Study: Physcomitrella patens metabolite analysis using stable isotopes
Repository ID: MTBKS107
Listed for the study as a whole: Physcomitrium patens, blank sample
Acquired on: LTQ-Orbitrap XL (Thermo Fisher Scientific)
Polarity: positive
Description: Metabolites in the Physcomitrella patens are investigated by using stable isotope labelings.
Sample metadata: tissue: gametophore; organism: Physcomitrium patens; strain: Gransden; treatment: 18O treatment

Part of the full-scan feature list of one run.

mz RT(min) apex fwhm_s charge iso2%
102.091 34.36 2.4e5 13 - -
102.091 34.74 2.2e5 10 - -
102.091 34.92 2.5e5 44 - -
102.091 35.30 2.4e5 12 - -
102.091 35.38 2.1e5 7 - -
228.196 35.50 8.7e5 21 1 1
102.091 35.58 2.3e5 14 - -
223.063 35.65 1.3e6 19 1 10
224.063 35.65 1.8e5 21 1 7
102.091 35.94 2.6e5 22 1 -
102.091 36.14 2.5e5 17 - -
387.180 36.73 7.4e6 12 1 3
404.207 36.73 6.6e6 14 1 3
790.380 36.73 3.0e6 12 1 13
489.227 36.73 3.8e5 10 1 5
285.133 36.73 3.4e5 12 1 -
474.249 36.73 3.2e5 14 1 4
488.264 36.73 3.1e5 12 1 3
165.076 36.73 2.7e5 8 1 -
267.123 36.73 2.3e5 14 1 -
102.091 36.73 2.3e5 27 - -
105.070 36.73 1.9e5 12 1 -
369.170 36.73 1.9e5 12 1 -
281.102 36.73 1.6e5 14 1 -
249.206 36.77 2.8e6 21 1 1
432.238 36.77 1.9e6 25 1 -
418.223 36.77 1.3e6 25 1 2
266.233 36.77 1.1e6 19 1 1
652.406 36.77 1.7e5 12 1 6
811.309 36.77 1.6e5 14 1 9
294.264 36.80 3.0e5 23 1 -
280.248 36.80 1.9e5 21 1 -
256.300 37.15 6.5e5 13 1 -
102.091 37.50 2.3e5 24 - -
387.180 37.64 2.1e5 13 1 -
102.091 37.68 2.1e5 24 - -
330.337 37.86 3.3e5 13 1 -
102.091 39.06 2.4e5 35 - -
102.092 39.28 1.8e5 18 - -
502.293 39.41 1.7e5 13 1 -
